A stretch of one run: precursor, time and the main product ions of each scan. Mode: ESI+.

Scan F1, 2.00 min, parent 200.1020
m/z 72.936 | 128 / 84.960 | 88 / 96.961 | 1000 / 97.965 | 68 / 100.964 | 54 / 113.964 | 93 / 116.926 | 77 / 116.970 | 56 / 117.935 | 704 / 139.042 | 77 / 140.952 | 268 / 158.964 | 354 / 160.987 | 141 / 181.979 | 125

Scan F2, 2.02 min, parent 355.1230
m/z 123.046 | 67 / 135.047 | 64 / 139.039 | 65 / 151.042 | 57 / 152.048 | 50 / 155.078 | 54 / 163.039 | 1000 / 164.044 | 149 / 193.050 | 683 / 194.056 | 76 / 205.053 | 52 / 232.007 | 61 / 254.977 | 53 / 313.119 | 81

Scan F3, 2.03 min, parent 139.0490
m/z 60.986 | 89 / 80.975 | 90 / 86.004 | 109 / 93.036 | 136 / 96.961 | 85 / 97.968 | 83 / 98.962 | 798 / 98.984 | 424 / 100.958 | 236 / 102.014 | 1000 / 111.044 | 269 / 120.046 | 147 / 121.030 | 184 / 121.969 | 102

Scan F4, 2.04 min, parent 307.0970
m/z 139.039 | 1000 / 140.043 | 107 / 151.040 | 61 / 163.040 | 90 / 169.048 | 34 / 181.051 | 121 / 195.066 | 33 / 223.060 | 45 / 289.072 | 37

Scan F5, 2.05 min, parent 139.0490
m/z 60.987 | 132 / 83.050 | 83 / 93.034 | 181 / 96.961 | 71 / 98.963 | 788 / 98.985 | 365 / 99.963 | 80 / 100.957 | 288 / 102.013 | 1000 / 111.045 | 305 / 120.026 | 65 / 121.030 | 130 / 121.972 | 91 / 125.021 | 118

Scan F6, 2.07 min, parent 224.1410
m/z 79.056 | 41 / 81.034 | 88 / 93.070 | 278 / 97.969 | 118 / 101.950 | 38 / 121.066 | 291 / 141.960 | 88 / 160.993 | 56 / 165.055 | 1000 / 166.058 | 121 / 167.070 | 221 / 168.077 | 75 / 177.053 | 44 / 207.139 | 83

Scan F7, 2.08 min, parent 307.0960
m/z 112.076 | 115 / 123.046 | 39 / 139.040 | 1000 / 140.043 | 54 / 151.041 | 35 / 163.039 | 118 / 166.085 | 126 / 181.050 | 73 / 182.053 | 31 / 214.082 | 36 / 223.056 | 35 / 247.062 | 37 / 289.070 | 40

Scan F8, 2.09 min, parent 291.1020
m/z 123.045 | 463 / 124.048 | 38 / 139.040 | 1000 / 140.043 | 81 / 147.045 | 169 / 150.111 | 172 / 151.040 | 34 / 163.040 | 34 / 165.056 | 217 / 169.050 | 31 / 207.065 | 155 / 249.076 | 32 / 273.076 | 36

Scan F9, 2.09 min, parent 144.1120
m/z 71.050 | 161 / 84.045 | 231 / 84.081 | 299 / 112.077 | 1000 / 113.079 | 84

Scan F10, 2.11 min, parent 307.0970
m/z 112.076 | 328 / 139.039 | 1000 / 140.044 | 121 / 151.041 | 52 / 163.039 | 77 / 166.085 | 214 / 181.051 | 65 / 182.051 | 59 / 214.075 | 172 / 215.079 | 34 / 289.071 | 52

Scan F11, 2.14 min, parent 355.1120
m/z 123.046 | 973 / 135.046 | 333 / 139.038 | 1000 / 151.038 | 393 / 163.043 | 422 / 207.035 | 405 / 219.035 | 366 / 232.007 | 529 / 237.041 | 593 / 258.046 | 344 / 300.947 | 355 / 311.058 | 930 / 315.967 | 682 / 338.993 | 311

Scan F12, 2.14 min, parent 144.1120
m/z 71.049 | 177 / 84.045 | 251 / 84.081 | 306 / 102.014 | 142 / 103.956 | 53 / 112.077 | 1000 / 113.080 | 82 / 119.052 | 56

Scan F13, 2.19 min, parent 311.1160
m/z 163.038 | 113 / 193.076 | 50 / 194.080 | 1000 / 195.088 | 64 / 214.062 | 93 / 223.071 | 40 / 233.036 | 63 / 249.008 | 48 / 251.024 | 335 / 252.020 | 36 / 311.114 | 58

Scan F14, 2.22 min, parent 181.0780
m/z 56.942 | 39 / 95.975 | 71 / 97.969 | 1000 / 98.965 | 156 / 100.934 | 152 / 100.957 | 50 / 113.964 | 59 / 126.055 | 39 / 136.076 | 50 / 141.959 | 365 / 142.960 | 33 / 155.051 | 34 / 164.072 | 71 / 165.022 | 60

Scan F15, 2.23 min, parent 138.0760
m/z 69.045 | 195 / 83.061 | 253 / 98.961 | 408 / 98.984 | 151 / 100.956 | 118 / 109.039 | 103 / 110.072 | 1000 / 111.046 | 132 / 111.057 | 68 / 111.074 | 71 / 120.045 | 41 / 121.030 | 70 / 122.060 | 55 / 123.043 | 193

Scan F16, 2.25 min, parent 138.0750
m/z 69.045 | 227 / 83.060 | 238 / 86.005 | 96 / 93.034 | 86 / 96.961 | 125 / 97.039 | 114 / 98.961 | 697 / 98.985 | 252 / 100.958 | 126 / 109.040 | 85 / 110.072 | 1000 / 111.043 | 111 / 121.029 | 97 / 123.043 | 211

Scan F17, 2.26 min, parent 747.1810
m/z 123.044 | 285 / 127.039 | 292 / 139.040 | 422 / 151.040 | 224 / 179.033 | 244 / 263.054 | 274 / 275.055 | 405 / 287.055 | 931 / 289.072 | 429 / 305.066 | 1000 / 317.066 | 379 / 409.091 | 252 / 425.088 | 603 / 443.099 | 627

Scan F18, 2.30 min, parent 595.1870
m/z 409.092 | 265 / 427.102 | 281 / 433.111 | 238 / 439.102 | 226 / 457.113 | 1000 / 458.117 | 279 / 475.124 | 308 / 481.113 | 238 / 499.123 | 224 / 511.123 | 255 / 523.124 | 227 / 541.134 | 296 / 559.145 | 339 / 577.154 | 326

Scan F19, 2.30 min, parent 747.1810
m/z 123.047 | 440 / 127.040 | 349 / 139.039 | 551 / 151.040 | 263 / 153.018 | 449 / 175.108 | 320 / 275.056 | 526 / 287.056 | 1000 / 289.069 | 386 / 305.070 | 964 / 317.066 | 427 / 425.082 | 745 / 443.093 | 606 / 579.117 | 327

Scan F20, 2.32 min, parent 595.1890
m/z 313.070 | 445 / 379.080 | 310 / 409.092 | 260 / 415.102 | 400 / 427.101 | 267 / 433.112 | 956 / 434.115 | 258 / 439.101 | 283 / 457.112 | 1000 / 458.116 | 310 / 475.122 | 317 / 541.133 | 261 / 559.143 | 385 / 577.157 | 303

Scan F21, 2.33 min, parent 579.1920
m/z 283.062 | 77 / 313.070 | 209 / 337.072 | 105 / 367.078 | 94 / 397.092 | 143 / 413.089 | 77 / 415.102 | 339 / 433.114 | 1000 / 434.117 | 247 / 473.108 | 67 / 485.110 | 94 / 527.115 | 102 / 545.128 | 113 / 563.140 | 143

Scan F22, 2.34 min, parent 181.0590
m/z 56.942 | 35 / 95.976 | 62 / 97.970 | 1000 / 98.961 | 107 / 98.973 | 52 / 100.933 | 61 / 100.957 | 35 / 113.965 | 42 / 141.959 | 320

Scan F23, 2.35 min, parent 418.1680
m/z 177.053 | 40 / 205.050 | 164 / 250.107 | 1000 / 251.111 | 170 / 262.107 | 115 / 274.107 | 46 / 327.087 | 72 / 355.084 | 47 / 400.138 | 168

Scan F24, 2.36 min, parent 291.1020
m/z 123.045 | 437 / 124.048 | 35 / 139.040 | 1000 / 139.075 | 52 / 140.043 | 81 / 147.045 | 157 / 165.055 | 211 / 207.066 | 147

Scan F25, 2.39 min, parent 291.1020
m/z 123.045 | 445 / 124.048 | 38 / 139.040 | 1000 / 139.074 | 39 / 140.043 | 85 / 147.045 | 158 / 151.040 | 32 / 165.056 | 216 / 207.066 | 150

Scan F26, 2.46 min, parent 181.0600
m/z 95.974 | 40 / 96.977 | 32 / 97.969 | 1000 / 98.962 | 119 / 98.972 | 58 / 100.932 | 96 / 100.958 | 79 / 113.963 | 75 / 138.997 | 40 / 139.041 | 48 / 141.960 | 391 / 165.021 | 72

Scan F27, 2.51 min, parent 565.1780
m/z 379.081 | 320 / 397.092 | 275 / 409.092 | 706 / 427.102 | 1000 / 428.106 | 246 / 445.111 | 307 / 457.111 | 317 / 469.113 | 290 / 481.114 | 445 / 493.113 | 274 / 499.124 | 462 / 511.124 | 813 / 529.134 | 711 / 547.144 | 570

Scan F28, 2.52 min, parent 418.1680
m/z 139.039 | 36 / 205.050 | 157 / 206.054 | 34 / 250.107 | 1000 / 251.111 | 160 / 262.108 | 111 / 274.107 | 35 / 327.085 | 51 / 355.085 | 33 / 400.138 | 158 / 401.144 | 42

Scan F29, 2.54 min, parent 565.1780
m/z 379.081 | 243 / 391.080 | 181 / 409.092 | 693 / 410.094 | 175 / 427.103 | 1000 / 428.106 | 272 / 481.113 | 338 / 493.113 | 149 / 499.124 | 318 / 511.123 | 717 / 512.128 | 203 / 529.134 | 538 / 530.138 | 159 / 547.144 | 357

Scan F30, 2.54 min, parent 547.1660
m/z 153.016 | 143 / 379.082 | 443 / 391.080 | 243 / 403.095 | 192 / 409.093 | 409 / 427.101 | 1000 / 428.107 | 285 / 433.094 | 186 / 481.109 | 600 / 499.122 | 617 / 511.122 | 954 / 512.128 | 282 / 529.134 | 674 / 530.137 | 218

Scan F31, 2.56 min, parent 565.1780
m/z 379.082 | 300 / 397.093 | 211 / 409.093 | 726 / 427.103 | 1000 / 428.105 | 222 / 445.110 | 236 / 457.113 | 258 / 481.113 | 410 / 493.113 | 248 / 499.123 | 354 / 511.124 | 714 / 512.126 | 219 / 529.133 | 595 / 547.145 | 402

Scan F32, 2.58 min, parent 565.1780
m/z 379.081 | 518 / 397.093 | 679 / 409.091 | 641 / 427.102 | 741 / 445.111 | 614 / 451.102 | 299 / 457.112 | 455 / 469.113 | 692 / 481.113 | 576 / 493.116 | 523 / 499.123 | 609 / 511.124 | 914 / 529.133 | 1000 / 547.145 | 800

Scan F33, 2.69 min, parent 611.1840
m/z 85.030 | 74 / 129.058 | 58 / 139.038 | 70 / 163.036 | 41 / 175.106 | 93 / 195.067 | 49 / 250.106 | 48 / 289.072 | 46 / 303.050 | 1000 / 304.052 | 192 / 317.067 | 103 / 449.097 | 72 / 519.018 | 85 / 595.163 | 45

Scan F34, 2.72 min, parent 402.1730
m/z 123.045 | 33 / 177.055 | 69 / 205.049 | 206 / 206.055 | 32 / 250.107 | 1000 / 251.112 | 156 / 262.108 | 110 / 274.108 | 31 / 311.091 | 45 / 339.085 | 49 / 384.145 | 218 / 385.147 | 52

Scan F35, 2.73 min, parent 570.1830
m/z 139.041 | 37 / 153.019 | 50 / 205.053 | 65 / 238.108 | 35 / 250.107 | 1000 / 251.109 | 248 / 262.108 | 586 / 263.110 | 104 / 317.071 | 34 / 327.086 | 31 / 355.079 | 34 / 400.137 | 208 / 401.137 | 63 / 409.147 | 105

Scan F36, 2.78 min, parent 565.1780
m/z 139.039 | 77 / 313.070 | 205 / 337.073 | 63 / 366.989 | 73 / 379.079 | 58 / 397.090 | 146 / 409.093 | 66 / 415.103 | 245 / 433.113 | 1000 / 434.115 | 231 / 445.110 | 79 / 499.120 | 52 / 511.129 | 53 / 529.126 | 70

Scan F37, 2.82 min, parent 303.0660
m/z 111.006 | 78 / 139.040 | 143 / 151.039 | 65 / 153.020 | 365 / 161.024 | 83 / 177.055 | 50 / 179.034 | 1000 / 180.038 | 77 / 203.035 | 93 / 257.046 | 60 / 269.046 | 50 / 287.055 | 242 / 287.100 | 86 / 288.059 | 47

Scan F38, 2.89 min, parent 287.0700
m/z 123.045 | 436 / 125.025 | 73 / 139.040 | 1000 / 147.044 | 155 / 153.019 | 631 / 154.022 | 52 / 163.039 | 61 / 165.055 | 266 / 192.960 | 55 / 204.956 | 44 / 206.938 | 143 / 206.974 | 74 / 207.065 | 193 / 208.977 | 95

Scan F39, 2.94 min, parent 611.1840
m/z 85.028 | 66 / 123.047 | 101 / 129.054 | 67 / 139.040 | 162 / 153.019 | 56 / 195.088 | 138 / 249.073 | 49 / 289.072 | 54 / 303.048 | 1000 / 304.050 | 83 / 304.065 | 68 / 309.106 | 83 / 355.080 | 57 / 449.110 | 65

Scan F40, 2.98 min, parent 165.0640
m/z 81.068 | 55 / 83.931 | 88 / 84.933 | 73 / 84.960 | 198 / 85.945 | 62 / 94.966 | 143 / 96.958 | 69 / 108.962 | 133 / 124.957 | 1000 / 125.958 | 216 / 126.957 | 238 / 127.965 | 75 / 139.040 | 83 / 142.973 | 52

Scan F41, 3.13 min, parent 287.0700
m/z 123.047 | 196 / 137.058 | 92 / 139.039 | 599 / 151.074 | 635 / 153.018 | 96 / 163.076 | 93 / 165.089 | 1000 / 185.050 | 119 / 195.078 | 142 / 195.099 | 468 / 227.106 | 265 / 231.065 | 131 / 255.103 | 170 / 266.078 | 81

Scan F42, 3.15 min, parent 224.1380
m/z 79.055 | 67 / 93.070 | 329 / 97.969 | 181 / 101.951 | 95 / 119.048 | 53 / 121.066 | 347 / 141.959 | 138 / 153.004 | 52 / 165.055 | 1000 / 166.059 | 143 / 168.079 | 78 / 179.125 | 50 / 183.012 | 62 / 210.075 | 179

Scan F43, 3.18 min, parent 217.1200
m/z 83.049 | 91 / 89.060 | 63 / 101.060 | 75 / 111.045 | 565 / 112.048 | 48 / 127.078 | 62 / 129.055 | 45 / 136.932 | 103 / 155.071 | 1000 / 156.075 | 88 / 173.081 | 778 / 174.085 | 63 / 177.091 | 567 / 199.099 | 74

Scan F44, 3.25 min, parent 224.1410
m/z 79.055 | 129 / 93.070 | 346 / 94.074 | 33 / 97.967 | 168 / 101.951 | 106 / 119.049 | 68 / 121.065 | 378 / 126.032 | 41 / 137.964 | 42 / 141.960 | 131 / 158.998 | 33 / 163.073 | 95 / 165.056 | 1000 / 166.061 | 168

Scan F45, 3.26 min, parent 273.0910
m/z 107.052 | 91 / 123.045 | 1000 / 124.048 | 63 / 129.103 | 102 / 139.038 | 200 / 147.045 | 289 / 153.020 | 250 / 158.080 | 65 / 163.042 | 103 / 163.076 | 94 / 175.103 | 104 / 175.115 | 82 / 189.052 | 72 / 193.930 | 182

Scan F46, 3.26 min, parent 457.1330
m/z 123.045 | 1000 / 124.048 | 76 / 139.040 | 920 / 140.043 | 91 / 151.041 | 170 / 167.035 | 493 / 168.041 | 48 / 273.077 | 132 / 274.080 | 37 / 289.069 | 40

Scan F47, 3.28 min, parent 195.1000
m/z 72.938 | 45 / 93.071 | 49 / 107.086 | 238 / 113.964 | 120 / 121.065 | 43 / 133.102 | 324 / 134.106 | 43 / 135.118 | 447 / 136.120 | 51 / 138.067 | 253 / 151.112 | 51 / 161.097 | 265 / 179.107 | 1000 / 180.111 | 126

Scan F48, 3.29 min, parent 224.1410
m/z 79.056 | 95 / 85.065 | 67 / 93.070 | 333 / 97.969 | 73 / 99.081 | 58 / 101.951 | 85 / 121.066 | 324 / 125.096 | 87 / 153.091 | 69 / 153.128 | 66 / 165.055 | 1000 / 166.059 | 105 / 191.144 | 65 / 209.153 | 196

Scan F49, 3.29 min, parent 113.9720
m/z 56.015 | 83 / 59.071 | 51 / 72.044 | 117 / 72.939 | 144 / 72.991 | 49 / 74.941 | 61 / 77.038 | 1000 / 79.051 | 72 / 80.091 | 59 / 89.037 | 229 / 89.044 | 86 / 90.046 | 167 / 91.055 | 344 / 102.054 | 57

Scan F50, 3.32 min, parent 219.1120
m/z 118.920 | 211 / 119.050 | 224 / 133.104 | 191 / 134.956 | 266 / 136.932 | 1000 / 159.078 | 136 / 161.092 | 117 / 163.038 | 288 / 163.075 | 144 / 177.094 | 249 / 178.121 | 393 / 179.108 | 201 / 189.093 | 260 / 201.091 | 131

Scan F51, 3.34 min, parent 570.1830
m/z 139.037 | 86 / 153.022 | 68 / 217.047 | 91 / 238.109 | 190 / 249.077 | 57 / 250.106 | 270 / 251.112 | 97 / 262.108 | 1000 / 263.114 | 177 / 327.088 | 103 / 355.082 | 318 / 356.084 | 95 / 400.140 | 737 / 401.144 | 250

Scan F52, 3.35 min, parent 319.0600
m/z 98.977 | 401 / 133.101 | 416 / 139.040 | 753 / 151.041 | 624 / 159.000 | 580 / 163.042 | 420 / 163.074 | 1000 / 188.988 | 439 / 191.038 | 432 / 217.054 | 676 / 233.051 | 405 / 235.980 | 447 / 238.047 | 541 / 279.048 | 449

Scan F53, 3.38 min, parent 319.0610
m/z 123.044 | 122 / 139.040 | 37 / 147.044 | 149 / 153.019 | 42 / 165.054 | 205 / 167.035 | 1000 / 168.040 | 71 / 179.033 | 34 / 197.043 | 65

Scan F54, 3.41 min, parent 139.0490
m/z 76.997 | 69 / 80.975 | 122 / 83.051 | 51 / 93.033 | 65 / 96.963 | 64 / 97.970 | 64 / 97.988 | 63 / 98.962 | 886 / 98.985 | 746 / 100.959 | 391 / 102.014 | 1000 / 111.045 | 48 / 112.024 | 48 / 121.030 | 230

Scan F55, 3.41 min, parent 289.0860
m/z 111.008 | 99 / 123.045 | 95 / 139.040 | 1000 / 140.043 | 102 / 147.047 | 37 / 151.041 | 79 / 153.021 | 42 / 163.040 | 239 / 205.049 | 204 / 206.940 | 37 / 207.055 | 40 / 209.042 | 49 / 247.060 | 37 / 271.057 | 70

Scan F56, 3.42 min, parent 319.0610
m/z 123.046 | 194 / 131.051 | 691 / 139.043 | 278 / 145.030 | 179 / 147.044 | 541 / 153.020 | 392 / 163.074 | 321 / 165.056 | 226 / 167.035 | 1000 / 168.036 | 251 / 218.087 | 181 / 235.023 | 355 / 259.070 | 205 / 278.928 | 181

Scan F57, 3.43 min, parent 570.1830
m/z 205.049 | 110 / 238.110 | 47 / 250.108 | 1000 / 251.111 | 157 / 262.107 | 593 / 263.109 | 87 / 355.078 | 42 / 400.139 | 176 / 401.147 | 34

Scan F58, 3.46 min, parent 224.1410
m/z 58.066 | 41 / 79.055 | 45 / 93.070 | 389 / 94.073 | 54 / 97.968 | 122 / 101.950 | 116 / 119.048 | 57 / 121.066 | 379 / 137.965 | 49 / 138.966 | 34 / 141.959 | 71 / 163.074 | 36 / 165.056 | 1000 / 166.059 | 104

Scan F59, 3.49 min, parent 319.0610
m/z 135.040 | 285 / 139.038 | 730 / 147.042 | 492 / 150.098 | 275 / 163.078 | 296 / 173.133 | 294 / 177.055 | 1000 / 181.087 | 270 / 233.010 | 431 / 233.028 | 249 / 233.850 | 337 / 247.064 | 254 / 300.948 | 277 / 307.384 | 314

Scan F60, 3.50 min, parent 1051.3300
m/z 85.029 | 40 / 145.051 | 85 / 147.046 | 375 / 163.061 | 40 / 279.087 | 89 / 291.087 | 75 / 303.050 | 440 / 304.054 | 74 / 309.098 | 1000 / 309.148 | 34 / 310.101 | 171 / 441.139 | 163 / 442.143 | 37 / 455.155 | 60

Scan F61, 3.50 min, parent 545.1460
m/z 73.029 | 67 / 147.045 | 1000 / 148.048 | 100 / 319.076 | 284 / 320.083 | 59 / 328.083 | 63 / 329.052 | 70 / 329.086 | 51 / 347.066 | 340 / 348.069 | 45 / 394.102 | 181 / 479.102 | 45 / 491.106 | 536 / 492.111 | 91

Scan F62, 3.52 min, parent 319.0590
m/z 139.038 | 462 / 149.021 | 428 / 151.034 | 274 / 161.088 | 247 / 163.042 | 223 / 165.014 | 246 / 177.056 | 221 / 238.909 | 221 / 241.038 | 369 / 241.129 | 246 / 241.764 | 224 / 259.047 | 221 / 275.188 | 374 / 283.133 | 1000

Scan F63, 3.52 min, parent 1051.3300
m/z 85.029 | 45 / 145.051 | 91 / 147.045 | 381 / 163.061 | 43 / 279.087 | 103 / 279.110 | 35 / 291.087 | 74 / 303.050 | 459 / 304.053 | 86 / 309.098 | 1000 / 310.100 | 174 / 441.138 | 142 / 442.144 | 35 / 455.155 | 52

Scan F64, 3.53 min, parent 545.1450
m/z 73.029 | 73 / 147.045 | 1000 / 148.047 | 94 / 153.019 | 80 / 319.081 | 241 / 320.081 | 80 / 325.986 | 86 / 329.057 | 80 / 347.066 | 323 / 394.102 | 118 / 403.108 | 66 / 464.013 | 63 / 491.105 | 465 / 492.103 | 79

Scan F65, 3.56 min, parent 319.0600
m/z 137.063 | 517 / 145.099 | 454 / 151.077 | 630 / 153.018 | 718 / 156.029 | 500 / 163.039 | 706 / 163.078 | 1000 / 167.034 | 965 / 182.073 | 454 / 262.987 | 525 / 275.071 | 429 / 275.097 | 968 / 305.068 | 660 / 305.170 | 413

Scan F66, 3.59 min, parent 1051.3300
m/z 85.029 | 52 / 145.050 | 104 / 147.045 | 742 / 148.048 | 73 / 163.061 | 53 / 279.087 | 130 / 279.109 | 53 / 291.088 | 89 / 303.050 | 797 / 304.054 | 140 / 309.098 | 1000 / 310.100 | 164 / 441.140 | 88 / 455.155 | 62

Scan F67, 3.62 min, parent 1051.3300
m/z 85.029 | 72 / 145.051 | 97 / 147.045 | 686 / 148.048 | 61 / 163.059 | 64 / 261.080 | 59 / 279.088 | 140 / 291.088 | 89 / 303.050 | 853 / 304.053 | 137 / 309.098 | 1000 / 310.100 | 202 / 441.139 | 99 / 455.153 | 65

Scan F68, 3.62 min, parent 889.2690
m/z 85.029 | 51 / 129.056 | 71 / 147.045 | 649 / 148.048 | 59 / 165.055 | 45 / 279.086 | 100 / 291.087 | 120 / 293.102 | 50 / 303.050 | 582 / 304.054 | 88 / 309.097 | 1000 / 310.100 | 163 / 441.139 | 90 / 455.153 | 50

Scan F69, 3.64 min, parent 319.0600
m/z 85.071 | 208 / 139.042 | 711 / 143.107 | 263 / 147.045 | 286 / 153.018 | 194 / 163.075 | 281 / 178.056 | 219 / 207.073 | 219 / 208.079 | 214 / 250.075 | 221 / 259.083 | 1000 / 273.086 | 305 / 279.089 | 206 / 291.763 | 246

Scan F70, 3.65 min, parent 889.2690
m/z 85.031 | 61 / 129.056 | 73 / 147.045 | 875 / 148.050 | 59 / 279.087 | 113 / 291.086 | 130 / 293.101 | 80 / 303.049 | 539 / 304.057 | 102 / 309.097 | 1000 / 310.101 | 189 / 441.133 | 60 / 455.163 | 47 / 587.192 | 48

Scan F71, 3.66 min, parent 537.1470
m/z 137.060 | 343 / 147.044 | 1000 / 151.074 | 163 / 189.091 | 167 / 297.112 | 161 / 309.106 | 142 / 315.124 | 135 / 319.076 | 286 / 323.127 | 163 / 337.144 | 245 / 347.068 | 452 / 355.154 | 490 / 394.101 | 169 / 491.105 | 501

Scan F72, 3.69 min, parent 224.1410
m/z 79.054 | 74 / 93.071 | 309 / 97.970 | 86 / 101.950 | 60 / 119.047 | 39 / 119.054 | 43 / 121.066 | 408 / 122.067 | 31 / 141.960 | 69 / 165.055 | 1000 / 166.060 | 109

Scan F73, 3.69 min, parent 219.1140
m/z 129.071 | 82 / 131.086 | 159 / 136.932 | 153 / 141.070 | 146 / 157.066 | 146 / 158.073 | 83 / 159.080 | 252 / 169.066 | 108 / 174.069 | 335 / 175.074 | 141 / 189.092 | 1000 / 190.095 | 192 / 191.107 | 107 / 201.091 | 446

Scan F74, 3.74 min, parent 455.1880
m/z 121.101 | 106 / 139.040 | 929 / 140.041 | 83 / 147.044 | 89 / 151.038 | 105 / 153.019 | 260 / 154.023 | 39 / 163.036 | 91 / 205.048 | 47 / 231.105 | 77 / 287.122 | 45 / 289.070 | 1000 / 290.073 | 125 / 301.071 | 40

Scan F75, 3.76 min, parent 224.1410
m/z 79.054 | 62 / 93.070 | 226 / 97.969 | 99 / 101.950 | 125 / 121.065 | 290 / 141.958 | 82 / 165.055 | 1000 / 166.059 | 79

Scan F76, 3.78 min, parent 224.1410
m/z 58.065 | 52 / 79.053 | 64 / 93.070 | 285 / 94.074 | 32 / 97.969 | 140 / 101.951 | 134 / 119.051 | 44 / 121.065 | 272 / 137.965 | 31 / 141.960 | 68 / 165.056 | 1000 / 166.058 | 95 / 167.071 | 30 / 182.962 | 53

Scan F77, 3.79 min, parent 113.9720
m/z 59.074 | 167 / 65.924 | 144 / 72.939 | 502 / 74.071 | 123 / 74.098 | 163 / 74.941 | 118 / 77.040 | 1000 / 80.926 | 88 / 86.015 | 104 / 89.036 | 163 / 91.004 | 124 / 97.041 | 104 / 98.987 | 108 / 99.012 | 339

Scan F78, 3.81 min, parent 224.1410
m/z 79.054 | 86 / 93.070 | 284 / 94.074 | 36 / 97.968 | 82 / 101.951 | 117 / 119.049 | 59 / 121.065 | 242 / 137.964 | 49 / 141.957 | 32 / 165.056 | 1000 / 166.062 | 85

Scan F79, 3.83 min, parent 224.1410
m/z 60.080 | 46 / 79.056 | 75 / 91.054 | 37 / 93.071 | 292 / 97.970 | 59 / 101.951 | 76 / 119.049 | 39 / 121.065 | 256 / 137.968 | 36 / 141.959 | 38 / 165.055 | 1000 / 166.057 | 79

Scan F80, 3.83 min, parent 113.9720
m/z 58.071 | 87 / 59.074 | 200 / 69.066 | 73 / 72.068 | 123 / 72.938 | 492 / 74.940 | 77 / 77.039 | 1000 / 92.002 | 178 / 96.923 | 150 / 100.075 | 159

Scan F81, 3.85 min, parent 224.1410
m/z 58.064 | 50 / 79.054 | 107 / 93.071 | 245 / 94.073 | 36 / 97.969 | 86 / 101.951 | 127 / 119.050 | 52 / 121.066 | 255 / 141.959 | 31 / 165.056 | 1000 / 166.057 | 115

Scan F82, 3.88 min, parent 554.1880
m/z 123.046 | 84 / 161.059 | 61 / 163.079 | 65 / 205.050 | 101 / 250.106 | 1000 / 251.111 | 172 / 262.109 | 326 / 263.110 | 73 / 278.115 | 53 / 371.182 | 58 / 384.141 | 121 / 415.221 | 65 / 415.240 | 81 / 554.189 | 52

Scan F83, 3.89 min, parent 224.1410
m/z 58.066 | 40 / 79.055 | 52 / 93.070 | 280 / 94.072 | 49 / 97.971 | 66 / 101.950 | 100 / 119.049 | 30 / 121.066 | 276 / 163.074 | 127 / 165.055 | 1000 / 166.058 | 102

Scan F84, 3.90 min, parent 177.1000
m/z 91.057 | 139 / 95.972 | 156 / 96.963 | 198 / 98.961 | 1000 / 98.982 | 160 / 118.085 | 142 / 121.102 | 170 / 135.118 | 141 / 137.964 | 168 / 139.992 | 164 / 145.028 | 212 / 147.045 | 162 / 149.027 | 163 / 152.110 | 126

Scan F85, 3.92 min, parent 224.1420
m/z 79.056 | 67 / 93.071 | 280 / 97.970 | 40 / 101.951 | 123 / 119.048 | 45 / 121.065 | 310 / 141.959 | 45 / 165.056 | 1000 / 166.059 | 102 / 182.963 | 41

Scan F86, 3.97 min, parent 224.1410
m/z 58.066 | 40 / 60.081 | 30 / 79.055 | 93 / 91.054 | 38 / 93.070 | 291 / 97.969 | 83 / 101.950 | 121 / 119.050 | 59 / 121.066 | 341 / 137.966 | 34 / 141.957 | 49 / 165.056 | 1000 / 166.057 | 112 / 167.062 | 31

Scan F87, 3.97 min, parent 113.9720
m/z 58.064 | 918 / 59.074 | 789 / 60.071 | 111 / 71.951 | 173 / 72.045 | 106 / 72.939 | 609 / 72.997 | 153 / 74.937 | 161 / 75.030 | 205 / 77.040 | 1000 / 77.105 | 168 / 83.988 | 242 / 91.054 | 435 / 97.066 | 484

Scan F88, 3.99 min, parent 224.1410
m/z 60.081 | 31 / 79.055 | 89 / 91.052 | 39 / 93.071 | 323 / 94.074 | 37 / 97.969 | 118 / 101.950 | 131 / 121.066 | 372 / 141.960 | 37 / 165.055 | 1000 / 166.059 | 101 / 182.964 | 46

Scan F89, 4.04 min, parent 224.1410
m/z 58.065 | 34 / 79.054 | 82 / 93.070 | 265 / 97.969 | 137 / 101.951 | 113 / 119.050 | 46 / 121.066 | 309 / 141.958 | 51 / 165.055 | 1000 / 166.058 | 83 / 182.962 | 31

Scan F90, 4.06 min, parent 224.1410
m/z 58.067 | 30 / 79.055 | 48 / 93.071 | 311 / 97.969 | 88 / 101.950 | 107 / 119.051 | 53 / 121.065 | 292 / 141.960 | 54 / 142.976 | 37 / 165.056 | 1000 / 166.059 | 115 / 182.963 | 34

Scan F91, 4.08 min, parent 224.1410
m/z 79.054 | 91 / 91.055 | 39 / 93.071 | 318 / 97.970 | 116 / 101.951 | 126 / 121.066 | 294 / 137.965 | 39 / 141.937 | 39 / 141.954 | 35 / 165.056 | 1000 / 166.059 | 77 / 182.963 | 31

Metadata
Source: Camellia sinensis
Study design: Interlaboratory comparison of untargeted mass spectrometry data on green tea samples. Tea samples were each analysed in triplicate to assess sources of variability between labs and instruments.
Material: green tea
Study: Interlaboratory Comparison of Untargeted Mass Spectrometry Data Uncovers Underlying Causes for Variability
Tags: natural products, green tea, comparison
